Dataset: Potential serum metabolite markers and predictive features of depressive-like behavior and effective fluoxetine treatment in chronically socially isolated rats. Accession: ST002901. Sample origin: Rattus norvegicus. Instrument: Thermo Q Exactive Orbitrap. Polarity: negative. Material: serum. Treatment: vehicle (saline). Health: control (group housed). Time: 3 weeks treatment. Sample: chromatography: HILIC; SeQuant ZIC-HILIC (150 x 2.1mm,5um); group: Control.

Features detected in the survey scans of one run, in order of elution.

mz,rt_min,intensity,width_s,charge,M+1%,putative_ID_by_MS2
217.0192,9.61,1.3e6,16,-,-,
217.0215,9.61,1.2e6,16,-,-,
116.0730,9.61,9.1e5,13,-,-,
269.0878,9.61,7.5e5,16,-,-,
149.0465,9.61,7.1e5,23,-,-,
225.0619,9.66,3.5e7,16,1,7,
179.0570,9.66,2.8e7,16,1,6,
395.0959,9.66,3.8e6,16,1,12,
71.0139,9.66,3.3e6,16,1,3,
113.0258,9.66,3.2e6,16,1,4,
161.0465,9.66,3.1e6,19,1,9,
119.0362,9.66,3.1e6,13,1,5,
215.0420,9.66,2.9e6,16,-,-,
87.0093,9.66,2.1e6,19,-,-,
101.0254,9.66,2.0e6,16,-,-,
259.1295,9.66,1.9e6,13,1,11,
165.0348,9.66,1.8e6,13,-,-,
143.0360,9.66,1.7e6,16,-,-,
215.0475,9.66,1.4e6,16,-,-,
497.0756,9.66,1.3e6,19,1,22,
214.9495,9.66,7.6e5,16,-,-,
248.0341,9.66,6.8e5,19,-,-,
131.0362,9.66,6.6e5,19,-,-,
245.0435,9.77,7.5e5,13,-,-,
70.9461,9.82,3.0e6,10,-,-,
87.9732,9.82,1.8e6,13,-,-,
257.8194,9.82,8.4e5,13,-,-,
89.9703,9.88,1.4e6,16,-,-,
80.9753,9.88,1.3e6,20,-,-,
329.4829,9.88,8.0e5,20,-,-,
462.9893,9.88,7.2e5,32,1,39,
125.9476,9.88,6.8e5,16,-,-,
356.9827,9.93,6.5e5,23,-,-,
328.4843,9.93,6.4e5,23,-,-,
70.9462,9.99,4.7e6,13,-,-,
140.9771,9.99,4.5e6,23,-,-,
142.9740,9.99,4.2e6,23,-,-,
195.9768,9.99,3.8e6,23,-,-,
72.9433,9.99,3.3e6,20,-,-,
193.9797,9.99,3.2e6,23,-,-,
197.9738,9.99,1.8e6,23,-,-,
144.9711,9.99,1.3e6,23,-,-,
248.9795,9.99,9.3e5,32,-,-,
123.9505,9.99,8.7e5,23,-,-,
82.9546,9.99,8.1e5,16,-,-,
250.9765,9.99,6.7e5,23,-,-,
92.9288,9.99,6.4e5,52,-,-,
160.8432,10.04,5.1e7,13,1,2,
134.8960,10.04,3.7e7,13,-,-,
197.8087,10.04,2.5e7,13,-,-,
195.8116,10.04,1.9e7,13,1,2,
164.8370,10.04,1.6e7,13,1,3,
199.8057,10.04,1.2e7,13,1,2,
136.8929,10.04,1.1e7,13,-,-,
152.0495,10.04,9.5e6,13,-,-,
153.8697,10.04,3.2e6,19,-,-,
158.8478,10.04,3.0e6,13,-,-,
154.0466,10.04,3.0e6,13,-,-,
80.9753,10.04,2.1e6,9,-,-,
155.8668,10.04,2.1e6,10,-,-,
180.0674,10.04,1.6e6,13,-,-,
99.9268,10.04,1.3e6,19,-,-,
193.8162,10.04,1.1e6,16,-,-,
301.9825,10.04,9.6e5,23,-,-,
82.9724,10.04,9.4e5,16,-,-,
116.9300,10.04,8.7e5,13,-,-,
303.9796,10.04,6.9e5,32,-,-,
170.8342,10.04,6.5e5,16,-,-,
215.0336,10.09,4.0e8,13,1,7,
217.0193,10.09,1.1e6,13,-,-,
217.0216,10.09,9.3e5,13,-,-,
126.9372,10.09,9.3e5,29,-,-,
128.0367,10.09,8.4e5,16,-,-,
61.9882,10.09,7.3e5,16,-,-,
128.9343,10.09,6.0e5,32,1,11,
90.0284,10.15,2.5e6,13,-,-,
395.0961,10.15,1.9e6,13,-,-,
162.0782,10.15,1.2e6,9,-,-,
172.0181,10.15,9.2e5,13,-,-,
332.1118,10.15,9.1e5,9,-,-,
360.1304,10.15,7.9e5,9,-,-,
215.0196,10.15,7.5e5,16,-,-,
75.0089,10.15,7.5e5,39,-,-,
92.0352,10.15,7.5e5,16,-,-,
262.0135,10.15,6.0e5,22,1,17,
225.0621,10.20,1.3e8,13,1,8,
179.0570,10.20,9.9e7,13,1,7,C7H7N4O2-
161.0466,10.20,1.2e7,13,-,-,
113.0258,10.20,1.1e7,13,1,6,
119.0363,10.20,1.0e7,13,-,-,
101.0254,10.20,7.0e6,13,1,3,
143.0361,10.20,5.7e6,13,-,-,
87.0093,10.20,3.7e6,26,1,2,
269.0877,10.20,3.6e6,13,-,-,
131.0362,10.20,2.3e6,13,-,-,
85.0300,10.20,1.0e6,19,-,-,
165.0413,10.20,6.2e5,16,-,-,
275.0539,10.25,1.7e6,13,1,9,
207.0515,10.25,1.2e6,140,-,-,
175.0256,10.25,1.0e6,13,-,-,
147.0311,10.25,9.5e5,16,-,-,C5H7O5-
61.9882,10.25,9.0e5,13,-,-,
242.0522,10.25,6.2e5,16,-,-,
129.0571,10.25,6.1e5,22,-,-,
89.0250,10.30,6.8e7,20,1,3,
135.0312,10.30,1.5e7,13,1,3,
133.0156,10.30,2.6e6,16,-,-,
75.0089,10.30,1.0e6,16,1,3,
231.9319,10.30,8.9e5,16,-,-,
103.0411,10.41,6.1e5,144,-,-,
89.0250,10.52,5.3e7,13,-,-,
87.0093,10.58,2.0e6,20,-,-,
118.9320,10.58,1.2e6,23,-,-,
128.9609,10.64,1.1e8,17,1,2,
296.8823,10.64,1.6e7,13,1,4,
380.8439,10.64,1.4e7,13,1,6,
464.8050,10.64,1.0e7,13,1,7,
212.9216,10.64,7.8e6,13,1,3,
548.7662,10.64,7.8e6,13,1,8,
632.7283,10.64,4.9e6,13,1,9,
716.6898,10.64,3.1e6,13,1,23,
800.6512,10.64,2.0e6,13,1,33,
172.9865,10.64,1.7e6,20,1,5,
759.6703,10.64,6.3e5,13,-,-,
91.0043,10.69,2.3e6,59,1,2,
87.0094,10.75,2.0e6,49,-,-,
89.0250,10.86,5.1e7,46,1,3,
243.9681,10.86,8.4e5,20,-,-,
206.1040,10.96,7.8e6,13,1,8,
135.0312,10.96,5.7e6,19,1,5,
146.0834,10.96,1.8e6,13,1,6,
165.0413,10.96,1.5e6,19,1,4,
75.0090,10.96,7.3e5,56,1,3,
187.1096,10.96,7.3e5,13,-,-,
92.0352,10.96,6.3e5,59,-,-,
102.9579,11.13,8.5e5,10,-,-,
124.0086,11.18,3.4e7,13,-,-,
191.9957,11.18,7.5e6,13,-,-,
395.9569,11.18,4.8e6,10,-,-,
327.9696,11.18,4.2e6,10,-,-,
463.9442,11.18,4.0e6,10,-,-,
531.9317,11.18,3.8e6,10,-,-,
599.9195,11.18,3.0e6,10,-,-,
259.9821,11.18,2.5e6,13,-,-,
735.8946,11.18,2.2e6,10,-,-,
126.0045,11.18,1.7e6,13,-,-,
112.9825,11.18,1.6e6,20,-,-,
730.3841,11.18,1.5e6,10,-,-,
803.8816,11.18,1.4e6,10,-,-,
656.8856,11.24,2.2e7,42,1,11,
724.8732,11.24,1.7e7,39,1,12,
792.8607,11.24,1.1e7,42,1,14,
860.8480,11.24,3.2e6,39,1,18,
387.1145,11.24,1.6e6,13,-,-,
691.3812,11.24,1.6e6,39,-,-,
657.3873,11.24,1.4e6,39,-,-,
112.9912,11.24,1.4e6,49,-,-,
112.9903,11.24,1.2e6,55,-,-,
534.9255,11.24,9.7e5,42,-,-,
112.9811,11.24,6.5e5,32,-,-,
341.1088,11.24,6.4e5,13,-,-,
360.9741,11.24,6.1e5,49,-,-,
827.3560,11.24,6.0e5,36,2,56,
316.9479,11.29,6.3e7,42,1,6,
384.9356,11.29,5.0e7,42,1,7,
452.9231,11.29,4.5e7,42,1,8,
520.9102,11.29,3.5e7,42,1,10,
588.8979,11.29,3.0e7,42,1,10,
390.0007,11.29,3.6e6,10,-,-,
322.0132,11.29,3.4e6,10,-,-,
457.9881,11.29,3.1e6,10,-,-,
525.9752,11.29,3.0e6,10,-,-,
593.9629,11.29,2.5e6,10,-,-,
661.9507,11.29,2.3e6,10,-,-,
729.9384,11.29,1.9e6,10,-,-,
65.4352,11.29,1.4e6,26,-,-,
727.4057,11.29,1.3e6,10,-,-,
466.9381,11.29,1.2e6,42,-,-,
693.4119,11.29,1.1e6,10,-,-,
602.9133,11.29,9.2e5,42,1,16,
72.9897,11.29,9.1e5,29,-,-,
398.9509,11.29,8.6e5,42,-,-,
659.4178,11.29,8.4e5,10,-,-,
330.9635,11.29,7.5e5,42,-,-,
292.9867,11.29,7.4e5,49,-,-,
563.9521,11.29,7.2e5,10,-,-,
670.9012,11.29,7.0e5,42,1,18,
80.5443,11.29,6.1e5,26,-,-,
248.9606,11.34,5.8e7,42,1,5,
180.9740,11.34,4.1e7,42,1,3,
186.0391,11.34,1.2e7,10,1,5,
118.0523,11.34,7.8e6,13,1,4,
157.0128,11.34,3.6e6,52,1,6,
254.0259,11.34,2.7e6,10,-,-,
761.4002,11.34,1.1e6,10,-,-,
156.0289,11.34,7.4e5,13,-,-,
623.8941,11.34,5.9e5,36,-,-,
112.9871,11.40,2.2e8,49,1,2,
198.0503,11.40,9.5e6,10,-,-,
130.0633,11.40,4.2e6,10,-,-,
